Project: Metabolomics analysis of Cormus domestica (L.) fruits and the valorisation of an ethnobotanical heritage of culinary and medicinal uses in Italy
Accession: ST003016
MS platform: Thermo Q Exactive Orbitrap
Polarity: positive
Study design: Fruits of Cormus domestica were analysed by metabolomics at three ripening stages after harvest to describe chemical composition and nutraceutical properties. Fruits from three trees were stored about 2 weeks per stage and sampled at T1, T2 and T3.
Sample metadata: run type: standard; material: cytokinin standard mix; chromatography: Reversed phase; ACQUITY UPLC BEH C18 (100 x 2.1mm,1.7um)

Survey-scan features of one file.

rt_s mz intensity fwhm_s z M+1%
244 153.0908 7.7e5 184 - -
244 151.0752 4.0e5 355 - -
245 354.1769 7.6e5 3 - -
247 160.1329 3.3e5 4 - -
247 182.1146 4.5e5 2 - -
248 337.1627 4.0e5 3 - -
249 202.1084 8.4e5 12 - -
250 154.0442 2.6e5 68 - -
256 273.0942 5.2e5 5 - -
256 136.9894 2.4e6 260 - -
256 352.1612 1.3e6 3 1 15
256 193.0831 1.2e6 31 - -
256 192.1242 5.3e5 3 - -
256 216.1592 4.4e5 34 - -
256 256.1904 2.7e5 16 - -
257 191.0675 5.4e5 36 - -
259 208.1694 2.7e5 12 - -
261 344.2276 1.2e6 6 1 19
261 358.2068 9.1e5 6 - -
261 327.2010 3.9e5 5 - -
261 377.1414 1.4e6 6 1 17
261 349.1830 1.1e6 6 1 15
261 372.1861 1.1e6 6 1 15
261 363.1622 1.0e6 6 - -
261 217.1042 4.9e5 54 - -
261 171.0986 1.8e6 29 - -
261 155.0701 4.6e5 45 - -
262 211.0936 7.5e5 38 - -
262 234.1346 3.5e5 2 - -
263 173.9847 1.9e6 8 - -
263 111.0803 9.4e5 111 - -
263 139.0388 4.3e5 22 - -
263 222.1124 2.7e5 188 - -
263 149.1171 3.2e5 27 - -
266 172.1693 5.3e5 37 - -
268 173.9847 1.8e6 3 - -
269 150.1276 6.2e5 24 - -
270 128.1069 3.6e5 20 - -
270 199.0938 2.6e5 24 - -
272 205.0831 4.4e5 23 - -
273 173.9847 1.7e6 5 - -
273 165.0911 4.8e5 34 - -
274 183.1016 9.9e5 122 - -
274 232.1905 4.2e5 23 - -
274 228.1592 3.4e5 24 - -
274 173.9847 2.0e6 3 - -
274 223.0727 3.8e5 17 - -
275 176.1431 2.6e5 11 - -
275 144.9820 2.6e5 5 - -
275 317.1206 6.1e5 6 - -
276 216.1285 3.8e5 15 - -
276 312.1651 3.0e5 6 - -
276 167.1065 1.7e6 21 - -
276 185.1171 1.7e6 19 1 13
276 139.1116 1.4e6 20 - -
276 121.1010 8.0e5 21 - -
276 238.2010 5.5e5 19 - -
276 193.1433 4.2e5 21 - -
277 108.0887 3.3e5 16 - -
277 230.1748 8.7e5 19 - -
277 152.1149 2.8e5 20 - -
278 173.9847 1.7e6 3 - -
278 214.1799 8.0e5 21 - -
278 139.0388 3.6e5 6 - -
278 147.0439 2.8e5 147 - -
279 225.0884 4.3e5 19 - -
280 393.2091 1.5e6 3 1 17
280 388.2537 1.8e6 3 1 22
280 371.2273 5.1e5 3 - -
281 173.9847 1.8e6 3 - -
281 385.2065 3.2e5 3 - -
281 399.1857 3.2e5 3 - -
281 421.1676 1.8e6 3 1 16
281 407.1883 1.5e6 3 1 19
281 430.2642 2.7e5 3 - -
281 416.2122 2.0e6 3 1 18
281 402.2330 1.5e6 4 1 19
281 174.0320 4.4e5 237 - -
283 144.9819 3.2e5 12 - -
283 173.9846 1.7e6 1 - -
284 164.1432 2.7e5 41 - -
286 139.0752 1.2e6 31 - -
286 272.1854 2.8e5 31 - -
286 221.0781 3.6e5 18 - -
287 244.1541 3.4e5 16 - -
287 243.1200 3.9e5 10 - -
287 165.0911 3.1e5 4 - -
288 144.9816 2.8e5 6 - -
290 173.9847 1.7e6 7 - -
290 235.0937 2.6e5 23 - -
291 141.9584 1.5e6 4 - -
291 146.0598 3.9e5 463 - -
292 155.0701 2.9e5 5 - -
292 165.0911 2.7e5 3 - -
292 262.1647 4.4e5 14 - -
293 165.0906 2.6e5 2 - -
294 251.0887 5.4e5 13 - -
294 274.1646 4.4e5 12 - -
294 274.2011 3.0e5 15 - -
295 141.9584 1.7e6 17 - -
295 144.9818 2.7e5 9 - -
296 181.0830 1.0e6 71 - -
296 155.0701 3.6e5 13 - -
296 432.2799 2.0e6 3 1 20
296 239.0887 1.6e6 13 1 14
296 437.2353 1.4e6 3 1 22
296 415.2533 4.7e5 3 - -
296 460.3110 2.7e5 2 - -
296 451.2145 1.2e6 3 1 22
297 446.2592 1.5e6 3 1 18
297 217.1069 7.9e5 13 - -
297 429.2316 2.6e5 2 - -
297 465.1938 1.9e6 3 1 20
297 460.2384 1.8e6 3 1 22
297 443.2118 3.8e5 2 - -
297 356.1912 5.3e5 3 - -
297 246.1332 3.5e5 14 - -
298 165.0909 3.2e5 2 - -
298 301.1274 6.1e5 3 - -
298 361.1466 5.0e5 3 - -
298 183.0623 4.5e5 38 - -
299 188.1279 1.7e6 3 - -
299 202.1435 5.6e5 3 - -
299 233.1856 3.8e5 3 - -
300 142.1225 5.6e5 3 - -
300 124.1120 2.8e5 3 - -
301 173.9847 1.7e6 11 - -
301 241.0784 2.9e5 7 - -
301 111.0231 2.6e5 33 - -
303 265.1473 7.4e5 10 - -
303 459.1468 2.8e5 8 - -
305 173.9847 1.8e6 4 - -
305 194.0074 3.3e5 232 - -
305 416.2486 2.7e5 1 - -
306 123.0438 5.6e5 19 - -
306 139.0388 3.9e5 34 - -
306 165.0911 3.2e5 43 - -
306 303.0385 9.1e5 9 - -
306 198.1275 6.2e5 8 - -
306 156.0419 5.9e5 151 - -
306 347.1310 5.2e5 9 - -
306 309.0554 4.2e5 9 - -
306 157.9776 3.2e5 320 - -
307 175.0254 8.1e5 249 - -
307 250.1283 4.0e5 9 - -
307 248.1127 3.9e5 9 - -
307 259.1517 3.5e5 12 - -
307 173.9847 1.8e6 3 - -
310 476.3062 1.9e6 2 1 25
310 481.2616 1.4e6 2 1 21
310 459.2795 4.3e5 2 - -
310 490.2854 1.3e6 2 1 25
310 495.2408 1.3e6 2 1 20
310 509.2201 1.9e6 3 1 22
311 504.2646 1.7e6 3 1 24
311 487.2381 2.8e5 2 - -
311 531.2021 2.8e5 2 - -
312 243.1200 5.5e5 9 - -
313 313.2734 2.6e5 76 - -
314 172.1330 1.4e6 18 - -
314 194.1146 3.7e5 10 - -
314 405.1727 3.4e5 3 - -
315 400.2174 5.3e5 3 - -
315 141.9584 1.5e6 61 - -
318 182.1902 6.0e5 6 - -
319 195.0622 5.6e5 18 - -
319 155.0701 4.5e5 32 - -
319 312.2167 2.9e5 4 - -
319 157.0859 3.8e5 23 - -
319 213.1095 3.4e5 24 - -
320 338.1469 8.2e5 3 - -
320 203.1275 3.2e5 23 - -
322 221.1142 3.7e5 19 - -
322 520.3325 1.2e6 2 1 23
322 525.2879 8.8e5 2 1 24
322 503.3058 3.1e5 2 - -
322 534.3117 1.1e6 2 1 24
322 539.2670 1.0e6 3 1 31
322 281.1282 2.6e5 2 - -
323 548.2909 1.1e6 3 1 24
323 288.1178 4.9e5 2 - -
323 171.1015 4.1e5 58 - -
323 531.2644 3.1e5 2 - -
323 553.2462 1.4e6 2 1 29
323 301.1273 3.7e5 2 - -
328 130.1225 3.0e5 32 - -
328 139.0388 2.9e5 8 - -
328 232.1541 9.3e5 17 - -
328 185.1174 5.8e5 15 - -
328 213.1457 3.1e5 9 - -
328 274.2010 4.0e5 8 - -
329 253.1407 1.0e6 9 - -
329 97.0647 5.0e5 14 - -
329 232.1693 2.7e5 4 - -
329 260.1855 2.1e6 8 - -
329 444.2436 5.4e5 2 - -
329 246.1697 4.7e5 11 - -
329 271.1513 4.1e5 21 - -
329 449.1990 3.1e5 2 - -
331 163.0752 7.0e5 14 - -
